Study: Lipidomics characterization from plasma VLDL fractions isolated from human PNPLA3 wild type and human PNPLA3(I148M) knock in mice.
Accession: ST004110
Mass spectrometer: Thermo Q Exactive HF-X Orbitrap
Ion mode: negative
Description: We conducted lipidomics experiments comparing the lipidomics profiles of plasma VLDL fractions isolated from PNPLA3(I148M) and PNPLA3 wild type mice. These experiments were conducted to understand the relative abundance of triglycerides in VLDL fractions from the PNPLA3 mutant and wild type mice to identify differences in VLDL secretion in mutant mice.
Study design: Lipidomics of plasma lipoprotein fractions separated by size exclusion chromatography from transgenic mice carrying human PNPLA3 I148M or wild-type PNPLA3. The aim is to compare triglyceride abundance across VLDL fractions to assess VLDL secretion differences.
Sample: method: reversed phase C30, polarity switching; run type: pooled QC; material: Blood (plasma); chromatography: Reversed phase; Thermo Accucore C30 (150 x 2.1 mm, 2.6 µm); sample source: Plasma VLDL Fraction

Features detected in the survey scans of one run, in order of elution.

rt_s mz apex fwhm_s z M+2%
1104 372.1273 8.8e4 17 - -
1105 1165.9886 1.0e5 34 - -
1105 1366.9799 1.0e5 18 - -
1106 582.5575 1.1e5 17 - -
1106 355.0869 1.0e5 17 - -
1106 300.0817 9.9e4 16 - -
1106 301.1155 1.3e5 40 - -
1106 218.0782 1.1e5 9 - -
1106 758.9434 1.1e5 20 - -
1107 231.1103 1.1e5 58 - -
1107 249.1158 9.4e4 16 - -
1108 1001.8444 1.7e5 6 1 -
1108 511.4555 1.1e5 59 - -
1109 991.9051 2.8e5 6 1 -
1109 654.6113 9.8e4 12 - -
1109 597.5719 8.8e4 13 - -
1110 501.4417 1.3e5 27 - -
1110 1633.9492 1.2e5 13 - -
1110 284.9430 1.1e5 11 - -
1110 439.8896 9.6e4 19 - -
1111 249.0063 3.7e5 3 - -
1111 554.5258 1.9e5 155 - -
1111 399.9602 1.1e5 24 - -
1111 624.8597 9.6e4 10 - -
1112 414.1250 1.2e5 8 - -
1112 582.5360 8.6e4 10 - -
1112 526.4937 1.7e5 96 - -
1112 249.2202 1.7e5 31 - -
1112 294.9537 1.6e5 86 - -
1112 1290.1536 1.4e5 5 1 -
1112 385.9393 1.0e5 26 - -
1112 345.9829 9.9e4 11 - -
1112 427.1565 8.6e4 7 - -
1113 250.9643 1.2e5 17 - -
1113 1833.9368 1.2e5 14 - -
1115 680.6656 1.0e5 26 - -
1115 362.9414 9.9e4 24 - -
1115 313.0468 9.6e4 13 - -
1115 458.8950 9.0e4 9 - -
1116 228.9055 1.1e5 5 - -
1116 396.8917 1.0e5 12 - -
1116 539.4859 9.1e4 10 - -
1117 356.9015 1.4e5 31 - -
1117 367.9071 9.3e4 13 - -
1117 232.9319 9.0e4 11 - -
1117 241.0949 8.4e4 10 - -
1118 224.8770 1.7e5 12 - -
1118 656.8865 9.6e4 3 - -
1118 610.8430 9.0e4 6 - -
1119 414.1250 1.5e5 85 - -
1119 243.0605 1.3e5 45 - -
1119 497.4216 1.1e5 47 - -
1119 397.3693 1.1e5 17 - -
1119 539.4683 1.1e5 43 - -
1119 712.6490 9.6e4 3 - -
1119 680.6218 2.4e5 5 - -
1119 278.1111 1.2e5 17 - -
1119 527.4446 1.1e5 14 - -
1119 748.6154 1.1e5 17 - -
1120 315.0820 9.1e4 3 - -
1121 245.9891 1.3e5 151 - -
1121 539.4870 1.0e5 53 - -
1121 549.5269 1.0e5 10 - -
1121 208.0726 1.0e5 15 - -
1121 752.7229 9.1e4 17 - -
1122 300.0819 9.5e4 42 - -
1122 273.1205 9.2e4 10 - -
1122 218.0781 8.7e4 7 - -
1123 582.8823 9.2e4 12 - -
1124 428.9639 1.4e5 22 - -
1124 649.6521 1.3e5 21 - -
1124 498.4434 9.6e4 29 - -
1125 248.9495 2.7e5 10 - -
1125 246.9776 1.2e5 49 - -
1125 471.9436 8.9e4 13 - -
1125 458.8951 8.6e4 24 - -
1126 238.9319 1.1e5 25 - -
1126 227.0282 9.6e4 70 - -
1126 230.0415 8.9e4 13 - -
1126 654.6118 1.0e5 9 - -
1126 588.8355 9.5e4 6 - -
1126 569.5403 9.0e4 10 - -
1126 342.0536 8.9e4 34 - -
1126 282.9429 8.4e4 11 - -
1127 521.4946 1.0e5 36 - -
1127 204.9402 8.5e4 7 - -
1128 386.1303 9.0e4 17 - -
1128 390.8710 8.6e4 5 - -
1129 1833.9348 1.2e5 6 - -
1129 779.7489 9.2e4 3 - -
1130 399.9603 1.1e5 8 - -
1130 345.9831 9.6e4 12 - -
1131 492.8568 9.3e4 15 - -
1132 472.4082 1.2e5 10 - -
1132 469.4271 1.0e5 33 - -
1132 304.9146 9.2e4 11 - -
1133 248.8291 1.2e5 17 - -
1133 315.0825 8.5e4 7 - -
1133 496.4829 3.2e5 82 - -
1133 227.1153 8.7e4 7 - -
1134 224.8729 1.8e5 9 - -
1134 511.4371 1.0e5 10 - -
1135 624.8605 1.1e5 19 - -
1135 471.9435 9.7e4 4 - -
1136 384.9490 1.9e5 105 - -
1136 511.4556 8.5e4 21 - -
1136 541.5085 8.4e4 31 - -
1137 287.0698 1.2e5 11 - -
1137 250.9645 8.5e4 4 - -
1138 249.1188 1.1e5 25 - -
1138 713.6215 1.1e5 31 - -
1138 218.0782 1.1e5 15 - -
1138 241.0947 9.4e4 27 - -
1138 232.9320 9.0e4 10 - -
1139 582.5363 1.3e5 26 - -
1139 371.1685 1.0e5 8 - -
1140 246.9777 1.6e5 10 - -
1140 250.1599 1.2e5 24 - -
1140 702.5884 8.8e4 6 - -
1140 203.0601 8.6e4 8 - -
1140 550.9453 1.3e5 32 - -
1140 472.9362 9.0e4 7 - -
1141 510.4981 3.3e5 88 - -
1141 610.5669 1.0e5 12 - -
1141 920.9537 9.3e4 6 - -
1142 656.8232 1.3e5 24 - -
1142 230.0415 1.0e5 5 - -
1143 553.4828 9.6e4 6 - -
1143 637.5954 9.5e4 10 - -
1144 344.0910 1.2e5 10 - -
1145 762.6260 2.0e5 4 - -
1145 1165.9885 1.5e5 32 - -
1146 249.0022 3.2e5 10 - -
1146 1366.9785 1.4e5 30 - -
1146 1633.9504 1.2e5 17 - -
1146 457.1672 9.9e4 26 - -
1146 286.1165 9.8e4 6 - -
1146 458.3926 8.8e4 12 - -
1147 1833.9358 1.5e5 15 - -
1147 680.6655 1.2e5 17 - -
1147 244.1067 9.4e4 17 - -
1147 247.7953 1.1e5 55 - -
1147 264.9345 1.0e5 10 - -
1148 301.5277 9.6e4 13 - -
1149 203.0600 1.2e5 21 - -
1149 635.5566 1.2e5 17 - -
1149 622.6235 9.1e4 14 - -
1150 202.9179 1.3e5 38 - -
1150 399.9603 1.0e5 14 - -
1150 454.4360 9.4e4 13 - -
1150 577.5570 9.2e4 5 - -
1153 226.9657 3.4e5 281 - -
1153 237.0758 1.4e5 56 - -
1154 756.9467 1.2e5 9 - -
1154 569.5404 1.2e5 71 - -
1154 748.6214 8.6e4 10 - -
1155 248.9445 3.3e5 7 - -
1155 301.1155 1.3e5 17 - -
1156 397.3692 1.3e5 31 - -
1156 221.9995 1.1e5 15 - -
1157 266.9106 9.5e4 11 - -
1157 344.0909 8.5e4 14 - -
1157 273.1207 8.5e4 6 - -
1158 780.7537 1.5e5 7 - -
1158 287.0697 1.2e5 11 - -
1158 472.9364 8.5e4 9 - -
1159 514.8940 1.5e5 27 - -
1159 362.9416 1.4e5 24 - -
1159 306.9196 1.2e5 34 - -
1159 365.1358 8.7e4 8 - -
1160 920.9530 1.0e5 27 - -
1160 744.5991 9.1e4 4 - -
1160 285.9677 8.8e4 7 - -
1161 249.2131 2.5e5 31 - -
1161 854.9627 9.1e4 5 - -
1161 498.7854 1.1e5 8 - -
1162 248.9494 2.9e5 13 - -
1162 284.9429 1.2e5 53 - -
1162 249.1168 1.2e5 10 - -
1162 203.0206 1.0e5 11 - -
1163 1366.9782 1.4e5 19 - -
1163 763.6055 1.2e5 8 - -
1163 669.4929 1.2e5 20 - -
1163 399.9604 9.9e4 13 - -
1163 571.5202 9.7e4 7 - -
1163 386.1301 9.1e4 8 - -
1164 582.5360 1.4e5 16 - -
1165 249.0022 3.6e5 6 - -
1165 345.9829 8.6e4 10 - -
1166 586.8392 1.1e5 7 - -
1166 467.9484 1.1e5 17 - -
1166 1833.9347 1.0e5 37 - -
1167 300.0817 1.2e5 13 - -
1167 567.4987 1.1e5 14 - -
1167 1633.9456 1.1e5 4 - -
1167 656.8873 1.0e5 5 - -
1167 241.0947 1.0e5 35 - -
1167 294.1794 9.6e4 8 - -
1167 301.5261 8.8e4 18 - -
1168 369.1032 1.5e5 117 - -
1168 301.1154 1.3e5 22 - -
1168 697.5239 1.1e5 16 - -
1168 295.0361 9.4e4 13 - -
1168 471.9438 1.4e5 20 - -
1168 371.9016 1.2e5 22 - -
1168 247.7954 1.1e5 11 - -
1168 384.0836 9.6e4 10 - -
1169 656.8232 1.6e5 3 - -
1169 249.4392 8.4e4 6 - -
1170 243.0605 1.2e5 26 - -
1170 282.9428 9.1e4 10 - -
1171 278.1111 1.3e5 24 - -
1172 249.2202 1.9e5 32 - -
1172 204.9403 1.0e5 34 - -
1172 691.6987 9.8e4 8 - -
1172 266.9104 9.8e4 8 - -
1172 253.0893 9.7e4 8 - -
1172 207.9310 9.3e4 18 - -
1172 737.7036 8.8e4 9 - -
1173 249.0232 1.4e5 39 - -
1173 221.9995 1.0e5 19 - -
1174 317.0825 1.4e5 9 - -
1174 756.9465 1.3e5 10 - -
1174 526.4939 1.1e5 7 - -
1174 550.9449 1.1e5 10 - -
1174 610.5894 9.7e4 8 - -
1174 315.1423 9.0e4 8 - -
1174 472.4077 1.3e5 8 - -
1174 625.6049 1.0e5 19 - -
1174 203.0600 9.1e4 5 - -
1175 794.9521 1.8e5 94 - -
1175 249.0146 1.7e5 7 - -
1175 216.1180 1.4e5 29 - -
1175 346.9976 8.6e4 17 - -
1176 249.0018 3.4e5 3 - -
1176 456.8977 1.5e5 13 - -
1177 500.9069 1.3e5 12 - -
1177 669.4925 1.2e5 57 - -
1177 466.9451 1.0e5 17 - -
1177 367.9075 8.9e4 12 - -
1178 232.9320 1.7e5 41 - -
1178 1733.9436 1.5e5 14 - -
1178 294.1796 9.2e4 8 - -
1178 577.5572 8.8e4 10 - -
1178 208.0726 8.6e4 16 - -
1179 224.8714 2.0e5 24 - -
1179 300.0817 1.0e5 13 - -
1179 285.9676 1.0e5 7 - -
1180 756.9465 1.2e5 11 - -
1180 227.0282 1.1e5 12 - -
1181 586.8384 1.2e5 21 - -
1181 345.9830 9.4e4 12 - -
1181 248.9494 3.6e5 29 - -
1181 243.0605 1.4e5 27 - -
1181 852.9653 1.2e5 33 - -
1182 278.1111 1.2e5 10 - -
1182 287.0696 1.1e5 17 - -
1182 539.4678 1.1e5 10 - -
1182 454.4360 1.0e5 12 - -
1183 654.8263 1.2e5 61 - -
1183 342.0535 1.0e5 39 - -
1183 315.0820 1.0e5 21 - -
1183 273.1206 8.9e4 5 - -
1185 250.9808 1.5e5 67 - -
1185 1165.9879 1.4e5 29 - -
1185 248.8267 1.1e5 10 - -
1185 1733.9426 9.9e4 12 - -
1186 543.4879 9.6e4 25 - -
1186 257.1254 8.4e4 4 - -
1187 230.0415 1.3e5 31 - -
1187 371.1691 1.2e5 16 - -
1187 456.8980 1.2e5 5 - -
1187 568.8929 1.2e5 17 - -
1187 637.5945 1.1e5 8 - -
1187 522.9109 1.1e5 22 - -
1187 558.5033 1.1e5 15 - -
1187 582.9091 1.0e5 13 - -
1187 365.1351 8.5e4 5 - -
1188 539.4872 8.5e4 13 - -
1188 492.8567 9.5e4 10 - -
1188 727.6007 9.3e4 10 - -
1189 840.9466 1.1e5 13 - -
1189 362.9417 1.1e5 13 - -
1189 262.9896 1.0e5 16 - -
1189 296.9822 9.5e4 7 - -
1190 231.0486 8.7e4 10 - -
1191 250.1598 1.5e5 43 - -
1191 313.0468 1.4e5 40 - -
1191 218.0782 1.3e5 60 - -
1191 345.9830 1.2e5 33 - -
1191 371.9019 1.0e5 18 - -
1191 702.5886 9.3e4 5 - -
1192 697.5234 1.1e5 30 - -
1193 200.9191 1.3e5 36 - -
1193 725.5552 1.1e5 23 - -
1193 249.4389 8.7e4 8 - -
1194 567.4985 1.0e5 12 - -
1194 758.9419 9.8e4 5 - -
1194 317.9655 8.9e4 11 - -
1194 627.5826 8.4e4 7 - -
1195 553.4826 1.3e5 25 - -
1195 526.4940 1.1e5 16 - -
1195 244.1067 1.0e5 28 - -
1195 262.1238 9.6e4 8 - -
1195 677.6213 9.2e4 10 - -
1195 663.5871 8.6e4 10 - -
1195 386.1302 1.2e5 29 - -
1196 249.1191 1.5e5 59 - -
1196 1012.8763 1.4e5 31 - -
1196 556.8712 9.1e4 12 - -
1197 249.0233 1.3e5 16 - -
1197 457.1672 1.1e5 47 - -
1197 362.8764 1.1e5 23 - -
1197 599.5511 9.9e4 7 - -
1197 442.8954 9.8e4 10 - -
1197 203.0206 8.8e4 18 - -
1198 428.1018 1.4e5 20 - -
1199 250.9643 1.3e5 49 - -
1199 466.9448 1.1e5 36 - -
1199 549.5264 1.1e5 50 - -
1200 538.9266 1.1e5 21 - -
1200 511.4367 1.1e5 31 - -
1200 247.0941 9.0e4 8 - -
1201 588.8361 1.1e5 12 - -
1201 221.9997 8.5e4 8 - -
1201 317.0825 1.2e5 12 - -
1201 294.1795 1.1e5 23 - -
1201 467.9487 9.0e4 7 - -
1202 317.0970 1.5e5 14 - -
1202 1165.9889 1.3e5 35 - -
1202 472.4077 1.2e5 34 - -
1202 553.5458 1.0e5 23 - -
1203 284.9430 1.4e5 45 - -
1203 654.8278 9.4e4 6 - -
1203 621.5874 9.4e4 6 - -
1203 514.8939 9.4e4 10 - -
1204 586.8382 1.2e5 8 - -
1204 443.3735 1.2e5 7 - -
1204 384.0836 1.2e5 12 - -
1204 315.1428 1.0e5 8 - -
1204 273.1207 1.0e5 15 - -
1204 470.9128 9.3e4 8 - -
1204 249.4393 9.2e4 16 - -
1205 224.8745 2.3e5 72 - -
1205 713.6215 1.4e5 26 - -
1205 456.8982 1.2e5 19 - -
1205 314.1090 1.0e5 8 - -
1205 225.8970 8.8e4 10 - -
1206 227.0282 1.3e5 20 - -
1207 765.7341 9.7e4 10 - -
1207 208.0726 9.4e4 4 - -
1208 248.8293 1.4e5 84 - -
1208 581.5128 1.1e5 9 - -
1208 317.9656 8.7e4 7 - -
1208 228.9055 1.7e5 11 - -
1208 710.6495 1.1e5 9 - -
1208 542.8556 1.0e5 11 - -
1209 597.5733 1.3e5 63 - -
1209 756.9470 1.1e5 8 - -
1209 653.6363 1.1e5 10 - -
1210 725.6934 1.5e5 28 - -
1210 257.1256 1.1e5 32 - -
1210 249.1206 9.9e4 6 - -
1210 605.5894 8.9e4 6 - -
1211 838.9486 1.0e5 5 - -
1211 266.9103 9.8e4 10 - -
1211 230.0416 9.0e4 9 - -
1213 248.9371 2.9e5 5 - -
1213 243.0606 1.2e5 23 - -
1213 278.1111 1.1e5 7 - -
1213 365.1355 1.0e5 6 - -
1213 864.8475 1.0e5 8 - -
1214 455.1520 2.1e5 124 - -
1214 719.5880 1.6e5 50 - -
1214 241.0949 1.4e5 30 - -
1214 313.0467 1.1e5 17 - -
1214 733.7462 9.3e4 7 - -
1214 375.1644 8.7e4 14 - -
1215 539.4677 1.3e5 27 - -
1215 539.5291 1.0e5 8 - -
1215 530.4747 8.5e4 6 - -
1215 1366.9791 1.4e5 49 - -
1215 705.7147 1.4e5 10 - -
1215 536.9300 1.3e5 5 - -
1215 727.6011 1.1e5 16 - -
1215 371.1689 1.0e5 25 - -
1216 292.0906 1.1e5 32 - -
1217 650.6551 1.5e5 49 - -
1217 663.5875 1.5e5 27 - -
1217 569.5414 1.1e5 6 - -
1217 1633.9500 1.0e5 5 - -
1218 710.6485 1.2e5 6 - -
1218 371.9021 1.1e5 11 - -
1218 514.8935 1.0e5 10 - -
1219 854.9615 1.2e5 8 - -
1219 426.9514 1.1e5 10 - -
1219 511.4554 1.0e5 10 - -
1219 344.0909 9.3e4 10 - -
1219 212.9877 8.6e4 6 - -
1220 248.9449 3.5e5 13 - -
